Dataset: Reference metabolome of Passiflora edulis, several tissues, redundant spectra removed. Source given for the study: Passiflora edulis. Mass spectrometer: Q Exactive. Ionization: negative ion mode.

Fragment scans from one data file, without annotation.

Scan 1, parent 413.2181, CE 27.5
# INTENSE
59.0125
# MODERATE
297.0403
# FAINT
71.0125, 285.0404, 209.1542, 101.0232, 133.0286, 139.1119, 137.0963, 85.0283, 311.0560, 369.0555, 113.0234, 371.2069, 73.0282, 161.0447, 298.0446, 339.0486

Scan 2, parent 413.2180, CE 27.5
# INTENSE
59.0125
# FAINT
297.0402, 71.0125, 285.0404, 101.0234, 326.1441, 133.0282, 240.1061, 60.0159, 85.0284, 161.0451, 311.0579

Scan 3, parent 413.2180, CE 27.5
# INTENSE
59.0125
# FAINT
297.0402, 71.0125, 285.0404, 101.0234, 326.1441, 133.0282, 240.1061, 60.0159, 85.0284, 161.0451, 311.0579

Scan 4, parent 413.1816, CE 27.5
# INTENSE
59.0125
# FAINT
69.6146, 60.0159

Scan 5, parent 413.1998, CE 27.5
# INTENSE
325.1839, 413.1991, 291.1965, 256.1133, 72.9740
# MODERATE
74.9897, 120.9954, 87.0075, 165.1275, 326.1874, 293.2118, 223.1332, 127.0213, 61.9868
# FAINT
59.0123, 273.1860, 113.0416, 307.1723

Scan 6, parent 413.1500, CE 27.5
# INTENSE
342.1491, 308.1616, 74.0235
# MODERATE
386.1387, 99.0552, 113.0344, 87.0551, 413.1484, 368.1275, 343.1520, 143.0452, 264.1717, 97.0396, 309.1641, 164.1071
# FAINT
58.0285, 125.0346, 150.1279

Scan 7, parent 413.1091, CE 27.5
# INTENSE
119.0491, 163.0391
# MODERATE
413.1084, 105.0181, 325.0932, 87.0075, 207.0655, 135.0438, 251.0563, 189.0547
# FAINT
85.0283, 145.0284, 164.0428, 120.0526, 109.0283, 149.0599, 59.0124, 161.0600

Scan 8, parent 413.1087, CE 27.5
# INTENSE
119.0491, 163.0392, 413.1089
# MODERATE
105.0182, 87.0075, 325.0924, 251.0551, 145.0285
# FAINT
164.0422, 120.0524, 188.0335, 162.0553, 264.0308

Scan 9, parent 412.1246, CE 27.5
# INTENSE
75.0075
# FAINT
146.0237, 121.0284, 59.0124, 167.1813, 292.0811, 389.1425, 73.0281, 72.9919

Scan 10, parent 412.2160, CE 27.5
# INTENSE
120.0114, 61.9870
# FAINT
59.0125, 70.0576, 121.0150, 211.1338, 71.0125, 167.0604, 327.2179, 291.1975

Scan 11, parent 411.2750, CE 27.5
# INTENSE
59.0125
# FAINT
152.9951, 248.8169, 304.3288, 154.9984, 261.1865

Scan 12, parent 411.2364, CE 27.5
# INTENSE
329.2335, 193.0840, 171.1020, 351.2145, 139.1119, 233.1157
# MODERATE
251.1256, 211.1335, 330.2362, 395.2058, 99.0807, 59.0126, 127.1121, 157.1225, 352.2154, 229.1441, 333.1943
# FAINT
125.0960

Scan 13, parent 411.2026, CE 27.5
# INTENSE
59.0125, 285.0403
# MODERATE
301.0352, 71.0125, 297.0405, 73.0281, 133.0284, 101.0233, 337.0352, 109.0282, 113.0232, 257.0452, 89.0231, 309.0403, 383.0768, 311.0573, 286.0443, 275.0558

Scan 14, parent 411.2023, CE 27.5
# INTENSE
59.0125
# MODERATE
285.0402, 71.0125, 73.0282, 101.0232, 113.0233, 301.0346, 137.0962, 297.0404, 89.0231
# FAINT
133.0284, 337.0354, 83.0126, 161.0446, 85.0281, 119.0339, 257.0450, 383.0768

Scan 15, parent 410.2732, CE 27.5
# INTENSE
410.2735, 148.0427
# MODERATE
152.9949, 78.9577, 362.2697, 304.2641, 318.2803
# FAINT
153.9984, 261.2226, 100.0391, 363.2740, 116.9273, 305.2679, 96.9683, 255.2323, 332.2587, 366.2852, 149.0460

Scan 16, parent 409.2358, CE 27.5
# INTENSE
152.9948, 78.9577
# MODERATE
409.2358, 96.9684
# FAINT
171.0052, 255.2328, 150.9794, 153.9988

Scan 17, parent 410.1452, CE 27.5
# INTENSE
59.0125
# MODERATE
71.0126, 101.0232, 73.0281, 290.1039, 161.0445, 146.0600
# FAINT
83.0125, 113.0235, 87.0076, 85.0282, 149.0446, 89.0234, 98.0232, 109.0155, 170.0611, 308.1147, 119.0333

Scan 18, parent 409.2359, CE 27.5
# INTENSE
152.9948, 78.9577
# MODERATE
409.2359, 96.9684
# FAINT
171.0053, 150.9795, 255.2333, 153.9985

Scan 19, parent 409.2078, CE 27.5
# INTENSE
59.0125
# MODERATE
204.0787
# FAINT
71.0125, 85.0284, 60.0158, 205.0863, 73.0283, 113.0234, 101.0233, 307.1780

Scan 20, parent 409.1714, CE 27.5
# INTENSE
71.0125, 101.0233, 59.0125, 221.0663, 89.0232, 179.0552, 161.0446, 409.1711, 113.0232, 202.0860, 85.0282, 119.0337
# MODERATE
131.0339, 73.0282, 118.0651, 157.0647, 83.0126, 263.0774

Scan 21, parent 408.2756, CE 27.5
# INTENSE
128.0342, 408.2751, 102.0549, 279.2326
# MODERATE
364.2854, 152.9948, 146.0452, 78.9578, 390.2650, 59.0124, 100.0755, 84.0441
# FAINT
136.0516, 280.2361, 129.0367, 58.0283, 149.0600, 171.0056

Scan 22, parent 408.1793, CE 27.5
# INTENSE
61.9870, 347.2223, 75.0074, 346.2107
# MODERATE
319.2278, 178.0990, 308.2305, 113.9948, 152.9948, 59.0124, 329.2112, 307.2266, 318.2160, 309.2432, 111.0078, 78.9579, 328.2011
# FAINT
102.1242

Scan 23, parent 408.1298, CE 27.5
# INTENSE
116.0494, 158.0602
# MODERATE
71.0125, 72.9918, 408.1297, 59.0125, 85.0282, 101.0232, 161.0446, 184.0759, 89.0232, 128.0495, 210.0554, 130.0652, 113.0233, 156.0810, 119.0339, 172.0394

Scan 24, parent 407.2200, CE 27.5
# INTENSE
152.9948, 78.9577
# MODERATE
96.9684, 407.2205
# FAINT
171.0054, 153.9980, 150.9790, 253.2156

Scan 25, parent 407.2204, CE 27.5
# INTENSE
152.9949, 78.9578
# MODERATE
407.2193, 96.9684
# FAINT
171.0054, 153.9981, 253.2176, 150.9794

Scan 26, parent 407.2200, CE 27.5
# INTENSE
78.9577, 152.9948, 171.0055
# MODERATE
96.9684
# FAINT
407.2202, 150.9795, 172.0089, 153.9985

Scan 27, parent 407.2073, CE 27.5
# INTENSE
115.0025, 71.0125, 59.0125
# MODERATE
407.2070, 309.2069, 363.2185, 291.1964, 319.2279, 345.2077, 61.9870
# FAINT
294.1475, 224.0683, 237.1496, 72.9917, 99.0078, 307.1910, 301.2168, 389.2683

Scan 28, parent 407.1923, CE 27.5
# INTENSE
59.0125, 245.1391, 171.1017, 101.0232, 71.0125, 89.0232, 227.1284, 163.0602
# MODERATE
73.0282, 205.0709, 407.1911, 119.0339, 85.0283, 103.0389, 253.0932, 113.0232, 183.1382, 143.0340

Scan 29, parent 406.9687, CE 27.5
# INTENSE
111.0076, 191.0189, 87.0074, 96.9588
# MODERATE
85.0283, 176.9853
# FAINT
57.0332, 129.0181, 112.0109, 173.0082, 192.0225, 128.9853, 67.0178, 127.0059, 152.9167, 193.0236, 170.9953, 113.0054

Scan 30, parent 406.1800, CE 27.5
# INTENSE
85.0282, 129.0183, 86.0315, 205.0346, 111.0076
# MODERATE
57.0332, 206.0381, 244.0693, 130.0217, 83.0126, 112.0110, 223.0453, 71.0125, 59.0124, 243.0659, 224.0489, 101.0232
# FAINT
200.1368
